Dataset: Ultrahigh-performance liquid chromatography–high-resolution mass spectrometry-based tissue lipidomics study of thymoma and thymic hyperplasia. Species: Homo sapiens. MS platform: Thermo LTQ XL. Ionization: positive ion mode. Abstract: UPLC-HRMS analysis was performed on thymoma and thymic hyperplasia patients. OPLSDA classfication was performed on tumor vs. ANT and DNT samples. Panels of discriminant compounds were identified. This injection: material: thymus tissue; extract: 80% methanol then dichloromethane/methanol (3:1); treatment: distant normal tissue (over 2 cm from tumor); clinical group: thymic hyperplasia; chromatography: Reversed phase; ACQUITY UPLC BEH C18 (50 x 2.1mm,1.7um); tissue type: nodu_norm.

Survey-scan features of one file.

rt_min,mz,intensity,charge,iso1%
9.87,796.623,5.3e5,1,40
9.88,770.608,2.1e6,1,46
9.88,102.127,3.8e5,-,-
9.95,430.409,2.3e5,-,-
10.01,102.127,4.1e5,-,-
10.12,770.573,4.3e5,1,32
10.13,550.556,1.2e5,1,34
10.13,800.616,1.2e5,1,43
10.18,102.127,3.1e5,-,-
10.19,752.562,7.5e6,1,47
10.19,702.546,2.6e6,1,44
10.19,778.576,6.2e5,1,42
10.21,838.634,8.4e5,1,42
10.21,121.122,2.2e5,1,4
10.30,121.122,2.1e5,-,-
10.35,631.470,1.2e5,-,-
10.38,638.572,1.1e5,1,34
10.40,610.542,1.3e6,1,38
10.40,615.496,9.7e4,1,35
10.41,772.623,7.5e5,1,39
10.41,121.122,2.3e5,-,-
10.49,186.044,8.4e4,-,-
10.52,636.558,1.3e6,1,38
10.52,102.127,4.0e5,-,-
10.54,664.588,1.7e5,1,32
10.60,406.329,1.3e5,-,-
10.68,566.551,1.5e5,1,28
10.71,728.562,5.9e6,1,46
10.73,121.122,2.3e5,-,-
10.76,762.604,4.4e6,1,46
10.79,759.641,4.8e6,1,48
10.86,797.587,1.1e5,-,-
10.91,121.122,2.3e5,-,-
10.93,796.585,2.9e5,-,-
10.94,102.127,3.4e5,-,-
10.94,813.676,3.3e5,-,-
10.96,788.619,1.2e7,1,49
10.96,592.566,1.1e5,1,32
10.99,811.671,3.2e6,1,51
11.00,788.594,8.7e4,1,46
11.05,121.122,2.2e5,-,-
11.06,788.649,8.7e4,-,-
11.08,785.657,3.7e6,1,51
11.09,121.122,2.2e5,-,-
11.22,102.127,3.8e5,-,-
11.27,480.514,3.8e5,-,-
11.41,754.577,2.8e5,-,-
11.44,121.122,2.1e5,-,-
11.46,102.127,4.2e5,-,-
11.49,177.034,9.9e4,-,-
11.49,186.044,8.9e4,-,-
11.54,814.634,6.1e5,1,40
11.54,121.122,1.9e5,-,-
11.55,565.567,3.0e5,1,27
11.57,610.625,1.1e5,1,25
11.58,121.122,2.2e5,-,-
11.60,102.127,4.8e5,-,-
11.70,102.127,4.7e5,-,-
11.71,748.578,1.8e5,1,9
11.76,746.573,2.0e6,1,45
11.78,121.122,2.1e5,-,-
11.79,102.128,4.4e5,-,-
11.84,102.127,5.2e5,-,-
11.96,102.127,5.2e5,-,-
12.02,121.122,2.1e5,-,-
12.07,102.127,5.0e5,-,-
12.12,102.127,5.2e5,-,-
12.21,102.127,5.3e5,-,-
12.26,121.122,2.1e5,-,-
12.27,758.224,3.1e5,1,51
12.30,780.593,5.7e5,1,44
12.35,772.624,2.7e5,-,-
12.37,102.127,5.3e5,-,-
12.37,773.655,3.6e5,1,37
12.42,102.127,5.4e5,-,-
12.44,430.409,4.3e5,-,-
12.47,186.044,9.1e4,-,-
12.59,102.127,5.3e5,-,-
12.61,102.128,5.4e5,-,-
12.69,799.672,4.6e5,1,45
12.71,102.127,5.8e5,-,-
12.71,121.122,2.0e5,-,-
12.76,177.034,1.1e5,-,-
12.76,118.086,9.1e4,-,-
12.82,121.122,2.0e5,-,-
12.84,174.160,9.0e4,-,-
12.86,662.573,1.6e5,1,28
12.91,118.086,9.2e4,-,-
12.94,612.557,1.5e5,1,25
12.94,177.034,1.1e5,-,-
12.96,102.127,5.7e5,-,-
12.96,748.623,1.7e5,-,-
12.98,102.127,5.7e5,-,-
13.10,174.160,8.9e4,-,-
13.11,638.573,1.7e5,1,29
13.13,102.127,5.8e5,-,-
13.13,186.044,9.3e4,-,-
13.23,102.127,5.8e5,-,-
13.28,121.122,2.0e5,-,-
13.33,730.577,1.1e6,1,43
